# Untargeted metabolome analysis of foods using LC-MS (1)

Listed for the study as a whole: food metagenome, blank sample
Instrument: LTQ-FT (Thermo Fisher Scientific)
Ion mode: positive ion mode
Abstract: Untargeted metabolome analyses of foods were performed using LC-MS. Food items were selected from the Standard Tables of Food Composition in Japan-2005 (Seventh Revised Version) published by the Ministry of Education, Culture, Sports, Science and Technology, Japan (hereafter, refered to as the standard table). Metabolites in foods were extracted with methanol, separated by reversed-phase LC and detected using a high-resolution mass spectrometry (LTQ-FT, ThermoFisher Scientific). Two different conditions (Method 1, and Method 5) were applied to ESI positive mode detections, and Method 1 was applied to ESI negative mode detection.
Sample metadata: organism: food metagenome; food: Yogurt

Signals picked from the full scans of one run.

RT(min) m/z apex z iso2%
9.90 265.015 4.2e5 - -
9.95 280.993 1.6e6 1 13
9.95 296.970 7.8e5 - -
9.95 213.018 7.1e5 - -
9.95 208.039 6.2e5 - -
11.35 381.079 2.2e7 1 7
11.35 365.105 2.6e6 - -
11.35 543.132 1.8e6 1 11
11.40 723.195 3.0e7 1 -
11.40 707.221 1.3e7 - -
11.40 702.266 3.0e6 1 8
11.40 360.150 2.5e6 1 -
11.40 404.176 6.5e5 - -
11.40 558.180 4.8e5 - -
11.40 489.193 4.8e5 - -
11.49 546.203 1.3e6 1 6
11.53 446.187 2.1e6 1 -
11.53 432.171 1.1e6 1 -
11.62 685.238 4.5e7 1 8
11.62 667.229 6.6e6 1 8
11.62 649.219 1.0e6 1 8
11.62 505.176 6.4e5 1 -
11.62 462.182 4.3e5 1 -
11.66 258.110 5.5e6 1 1
11.73 456.182 4.4e5 1 -
11.77 343.123 4.1e6 1 3
11.77 325.113 8.5e5 1 -
11.77 384.150 4.2e5 1 -
11.86 783.215 2.9e6 1 9
11.86 441.100 1.5e6 1 5
11.86 279.047 6.6e5 1 -
12.04 474.192 9.4e5 1 5
12.27 458.186 9.5e5 1 4
12.32 490.176 6.9e5 1 5
12.42 337.160 5.4e5 1 -
12.45 564.212 1.3e6 1 6
12.49 222.097 1.1e6 1 -
12.49 443.186 5.7e5 1 4
12.49 602.168 4.6e5 1 12
12.49 586.194 3.6e5 1 -
12.56 633.283 4.5e5 1 -
12.98 515.208 7.8e5 1 5
13.24 460.202 9.8e5 1 -
13.48 629.252 3.1e6 1 -
13.48 204.123 2.1e6 1 -
13.48 437.972 4.5e5 - -
13.48 500.749 3.5e5 - -
13.55 535.293 8.9e5 2 -
14.01 381.079 5.3e5 - -
14.36 685.238 6.8e5 1 8
14.36 360.149 5.9e5 1 -
14.36 723.193 4.6e5 1 15
14.36 702.264 4.3e5 1 10
23.20 334.167 3.7e5 3 -
23.91 338.168 1.2e6 2 -
23.91 675.329 7.7e5 1 9
25.61 775.381 4.8e5 1 -
25.85 577.318 1.2e6 1 6
27.47 588.298 6.0e5 1 6
27.54 357.213 7.4e5 2 -
27.54 713.418 3.5e5 1 10
28.30 934.433 6.9e5 1 14
28.48 349.866 4.5e5 3 -
29.61 577.318 1.0e7 1 6
29.61 437.708 6.5e5 1 -
29.61 1153.634 5.1e5 1 22
29.79 775.382 8.5e6 1 -
29.86 535.293 2.3e6 2 -
29.86 357.197 1.9e6 3 -
29.86 1069.577 4.9e5 1 -
30.08 777.392 1.1e6 - -
30.15 734.318 1.2e6 1 8
30.30 862.378 6.4e5 1 -
30.30 926.911 3.4e5 2 -
30.37 401.726 1.9e6 2 -
30.37 802.444 1.7e6 1 -
30.37 664.314 6.0e5 1 -
30.44 559.751 2.3e6 2 -
30.44 605.314 7.3e5 1 -
30.44 1118.495 6.4e5 1 -
30.59 934.434 7.3e6 1 14
30.59 467.721 1.8e6 2 -
30.67 520.272 2.7e6 3 -
30.67 592.806 2.3e6 2 -
30.67 779.905 1.0e6 2 -
30.74 647.335 1.1e6 1 7
30.74 395.540 1.0e6 3 -
30.96 367.179 3.5e5 - -
31.11 477.520 2.3e6 2 -
31.11 477.770 2.2e6 1 -
31.11 636.358 1.9e6 3 -
31.19 514.530 1.4e6 2 -
31.19 478.272 5.0e5 - -
31.26 514.279 1.3e6 2 -
31.26 685.369 7.2e5 3 -
31.26 696.329 6.2e5 2 -
31.34 438.226 2.4e6 3 -
31.34 656.835 1.6e6 2 -
31.41 926.911 9.9e5 2 -
31.41 855.349 7.5e5 1 -
31.55 618.344 3.5e5 1 -
31.70 592.805 1.5e7 2 -
31.70 395.540 6.7e6 3 -
31.70 656.324 1.1e6 - -
31.70 1184.606 9.7e5 1 -
31.83 443.892 1.4e6 3 -
31.83 451.732 3.4e5 2 -
31.91 696.329 1.2e6 2 -
31.91 661.718 4.1e5 - -
31.91 661.517 4.0e5 - -
32.14 618.345 2.9e6 1 7
32.14 735.359 1.5e6 - -
32.14 735.159 1.4e6 1 -
32.14 735.560 1.1e6 - -
32.14 591.558 9.9e5 1 -
32.14 612.968 8.5e5 - -
32.14 612.801 8.0e5 3 -
32.14 591.307 8.0e5 2 -
32.14 734.959 7.6e5 1 -
32.14 735.761 7.5e5 - -
32.14 612.634 4.1e5 - -
32.14 613.302 4.1e5 - -
32.37 632.304 5.7e5 - -
32.37 632.506 4.6e5 - -
32.37 632.705 4.1e5 - -
32.45 340.684 1.8e6 2 -
32.45 379.711 4.7e5 2 -
32.45 551.044 4.2e5 - -
32.53 510.531 7.3e6 1 -
32.53 680.037 3.6e6 3 -
32.53 530.234 9.5e5 2 -
32.53 1019.554 4.8e5 2 -
32.60 510.280 6.6e6 2 -
32.60 511.032 2.1e6 - -
32.60 647.324 3.7e5 - -
32.68 378.706 6.6e5 2 -
33.07 498.795 4.4e5 2 -
33.22 562.824 3.9e5 2 -
33.30 714.673 3.9e5 2 -
33.37 771.907 4.8e6 2 -
33.37 378.705 3.6e6 2 -
33.37 857.405 5.6e5 - -
33.37 857.607 5.0e5 - -
33.37 857.205 4.3e5 - -
33.37 857.807 3.6e5 - -
33.44 514.941 8.4e6 3 -
33.52 498.795 1.7e6 2 -
33.67 734.320 7.7e5 1 -
33.75 677.335 2.1e6 1 8
33.90 656.608 6.4e5 - -
33.90 656.358 4.2e5 2 -
33.97 390.752 7.5e5 2 -
33.97 780.498 6.7e5 1 -
34.05 1118.522 7.4e5 1 -
34.05 559.764 5.4e5 2 -
34.20 1031.490 2.6e6 1 -
34.20 516.248 7.9e5 2 -
34.20 556.765 3.4e5 2 -
34.27 984.500 2.6e7 1 16
34.27 492.753 1.5e7 2 -
34.27 985.003 1.4e6 1 -
34.35 528.759 1.4e6 2 -
34.35 689.376 7.4e5 3 -
34.35 570.571 5.1e5 2 -
34.35 570.824 4.5e5 - -
34.35 607.581 3.7e5 - -
34.42 1033.563 1.1e6 2 -
34.42 690.326 4.3e5 - -
34.42 684.556 3.9e5 - -
34.42 684.354 3.6e5 - -
34.49 541.814 3.3e7 2 -
34.49 1082.623 5.4e6 1 19
34.49 498.298 3.9e6 2 -
34.49 867.530 3.4e6 1 14
34.49 995.589 1.3e6 1 -
34.56 434.269 5.2e6 2 -
34.56 845.907 5.6e5 2 -
34.56 994.056 4.0e5 - -
34.63 954.488 5.7e5 1 -
34.63 648.322 4.4e5 2 -
34.63 882.541 4.2e5 1 -
34.63 1010.601 4.0e5 - -
34.70 633.345 2.6e6 1 7
34.70 505.803 2.5e6 2 -
34.70 441.774 1.5e6 2 -
34.70 424.693 7.7e5 2 -
34.77 566.769 6.4e5 2 -
34.77 684.608 3.8e5 2 -
34.85 905.494 6.3e6 1 13
34.85 453.251 1.7e6 2 -
34.85 394.711 1.2e6 2 -
34.85 943.449 6.9e5 1 19
34.85 744.380 4.8e5 1 -
34.92 706.638 7.1e5 2 -
34.92 622.688 6.5e5 3 -
34.92 706.888 6.1e5 - -
34.92 549.064 5.3e5 2 -
34.92 800.368 5.0e5 - -
34.92 548.813 5.0e5 2 -
34.92 706.388 4.0e5 - -
34.92 659.575 3.7e5 2 -
34.99 824.345 3.1e6 1 11
34.99 412.675 3.8e5 2 -
35.07 720.378 1.2e7 1 9
35.07 703.622 1.8e6 2 -
35.07 703.372 1.2e6 2 -
35.07 888.483 7.1e5 3 -
35.07 758.333 3.6e5 1 -
35.07 937.494 3.3e5 3 -
35.15 666.863 3.4e6 1 -
35.15 666.612 2.5e6 2 -
35.15 603.582 1.6e6 2 -
35.15 667.364 1.3e6 - -
35.15 603.331 1.1e6 2 -
35.15 820.931 8.5e5 - -
35.15 820.681 4.6e5 2 -
35.15 804.106 4.1e5 3 -
35.15 788.671 4.0e5 - -
35.15 610.312 3.8e5 - -
35.15 788.921 3.8e5 - -
35.23 953.386 4.2e5 1 -
35.31 673.325 7.5e5 2 -
35.31 662.850 3.8e5 2 -
35.38 652.610 2.4e6 2 -
35.38 515.775 2.4e6 2 -
35.38 652.861 1.9e6 - -
35.38 780.650 1.6e6 2 -
35.38 780.401 1.0e6 2 -
35.38 870.146 6.3e5 - -
35.38 598.837 6.2e5 2 -
35.38 869.477 5.0e5 - -
35.38 598.587 4.5e5 2 -
35.38 798.115 3.8e5 3 -
35.38 1030.546 3.3e5 1 -
35.46 730.578 2.8e6 - -
35.46 730.377 2.4e6 - -
35.46 730.778 2.1e6 - -
35.46 608.983 1.8e6 - -
35.46 608.816 1.6e6 3 -
35.46 730.978 1.3e6 - -
35.46 730.176 1.2e6 1 -
35.46 609.317 9.4e5 - -
35.46 608.648 7.9e5 - -
35.46 912.970 6.5e5 - -
35.46 912.720 5.9e5 2 -
35.46 898.451 3.6e5 1 13
35.46 913.473 3.5e5 - -
35.62 581.825 1.7e6 1 -
35.62 726.895 1.2e6 2 -
35.62 821.432 1.1e6 2 -
35.62 821.683 9.1e5 - -
35.62 775.096 5.7e5 3 -
35.62 582.326 5.4e5 - -
35.62 740.137 4.9e5 2 -
35.62 1020.014 4.4e5 - -
35.62 1019.763 3.9e5 2 -
35.62 789.920 3.7e5 2 -
35.70 699.623 1.0e7 2 -
35.70 699.373 6.7e6 2 -
35.70 853.693 1.4e6 2 -
35.70 853.943 1.3e6 1 -
35.70 581.574 1.3e6 2 -
35.70 853.443 7.3e5 1 -
35.70 599.636 3.5e5 3 -
35.78 932.489 3.4e6 1 -
35.78 587.336 4.8e5 - -
35.86 895.719 4.5e6 2 -
35.86 895.969 4.4e6 1 -
35.86 895.469 2.3e6 1 -
35.93 598.357 7.3e6 2 -
35.93 725.890 1.1e6 2 -
35.93 376.202 1.0e6 3 -
35.93 622.816 9.4e5 2 -
35.93 623.067 7.5e5 - -
35.93 563.799 7.1e5 2 -
35.93 641.541 6.3e5 - -
35.93 1195.712 5.4e5 1 -
35.93 641.340 4.6e5 - -
35.93 641.741 3.7e5 - -
36.01 592.976 1.3e6 3 -
36.01 605.845 8.7e5 2 -
36.01 246.170 5.6e5 1 -
36.09 655.577 2.6e6 2 -
36.09 655.827 2.2e6 - -
36.09 662.866 1.9e6 2 -
36.09 655.326 1.7e6 1 -
36.09 701.357 1.6e6 2 -
36.09 1009.757 1.3e6 - -
36.09 1009.507 1.1e6 2 -
36.09 524.663 7.3e5 - -
36.09 1010.258 6.2e5 - -
36.09 524.864 6.1e5 - -
36.09 1009.258 5.6e5 - -
36.09 524.462 5.0e5 - -
36.09 873.433 4.9e5 1 -
36.09 673.336 4.7e5 - -
36.09 525.064 3.6e5 - -
36.17 689.394 8.4e5 - -
36.17 719.616 5.9e5 2 -
36.25 702.345 3.9e6 - -
36.25 702.640 2.4e6 2 -
36.25 1403.701 4.0e5 1 -
36.25 710.863 4.0e5 2 -
36.25 969.245 3.9e5 - -
36.25 968.993 3.9e5 2 -
36.25 703.850 3.6e5 - -
36.25 719.365 3.6e5 2 -
36.33 928.730 8.3e6 1 -
36.33 928.480 7.6e6 2 -
36.33 928.229 3.8e6 1 -
36.33 574.766 2.0e6 2 -
36.33 736.356 5.0e5 3 -
36.33 915.962 4.0e5 - -
36.33 1237.301 3.3e5 3 -
36.41 541.820 2.6e6 2 -
36.41 373.696 8.7e5 2 -
36.41 1082.637 4.3e5 - -
36.41 707.863 4.0e5 2 -
36.41 1092.538 3.8e5 2 -
36.41 746.386 3.5e5 - -
36.50 1132.804 9.7e5 1 -
36.50 1132.557 8.8e5 2 -
36.50 1133.300 5.1e5 - -
36.57 641.873 9.3e6 2 -
36.57 856.443 3.6e5 - -
36.65 742.400 9.0e5 1 10
36.65 824.193 4.2e5 - -
36.65 823.943 4.0e5 2 -
36.72 997.522 1.1e7 1 17
36.72 499.264 4.4e6 2 -
36.72 504.303 3.5e5 - -
36.80 946.474 5.4e6 1 27
36.80 473.741 2.0e6 2 -
36.80 544.281 6.6e5 2 -
36.80 489.749 5.9e5 2 -
36.80 711.135 5.2e5 2 -
36.80 544.030 5.1e5 2 -
36.80 710.884 3.4e5 2 -
36.87 591.335 8.7e6 1 6
36.87 737.376 7.2e5 - -
36.87 948.722 6.7e5 - -
36.87 948.969 6.0e5 2 -
36.87 979.500 4.0e5 1 -
36.87 948.220 3.5e5 - -
36.87 949.221 3.4e5 - -
36.94 668.867 5.5e6 2 -
36.94 1165.568 1.7e6 - -
36.94 1165.793 1.4e6 - -
36.94 1165.342 1.4e6 - -
36.94 884.650 5.8e5 - -
36.94 737.209 5.7e5 3 -
36.94 884.451 5.6e5 - -
36.94 884.849 5.5e5 - -
36.94 932.649 4.3e5 - -
36.94 485.788 3.9e5 2 -
36.94 737.709 3.4e5 - -
37.01 481.733 1.0e6 2 -
37.01 1166.023 9.7e5 - -
37.01 932.450 3.9e5 1 -
37.09 856.701 1.1e6 2 -
37.09 856.952 1.1e6 - -
37.25 856.444 4.0e6 1 12
37.25 649.341 3.4e6 1 8
37.25 414.218 5.5e5 2 -
37.32 462.763 4.0e5 2 -
37.46 1019.527 8.2e5 1 -
37.46 674.335 4.8e5 2 -
37.46 510.267 4.7e5 2 -
37.54 731.023 3.8e6 3 -
37.54 548.770 1.6e6 2 -
37.54 548.519 1.3e6 2 -
37.54 818.408 6.7e5 2 -
37.63 742.332 8.7e5 2 -
37.63 761.165 7.6e5 2 -
37.63 792.908 5.1e5 2 -
37.63 935.487 4.3e5 2 -
37.63 760.914 4.2e5 2 -
37.63 935.740 3.8e5 - -
37.63 414.544 3.4e5 3 -
37.71 755.852 1.9e6 2 -
37.71 898.979 7.3e5 - -
37.71 898.728 6.7e5 2 -
37.71 876.695 4.2e5 2 -
37.71 898.477 4.1e5 1 -
37.78 693.359 7.5e6 2 -
37.78 585.794 3.9e5 - -
37.93 477.790 8.2e6 2 -
37.93 737.181 3.0e6 - -
37.93 954.574 2.8e6 1 18
37.93 736.980 2.7e6 1 -
37.93 737.382 1.9e6 - -
37.93 920.974 1.4e6 2 -
37.93 663.352 8.1e5 2 -
37.93 534.314 4.5e5 - -
38.00 931.738 2.2e6 1 -
38.00 921.226 1.5e6 - -
38.00 736.779 1.4e6 1 -
38.00 737.582 1.0e6 - -
38.00 550.309 8.1e5 2 -
38.00 920.724 7.4e5 1 -
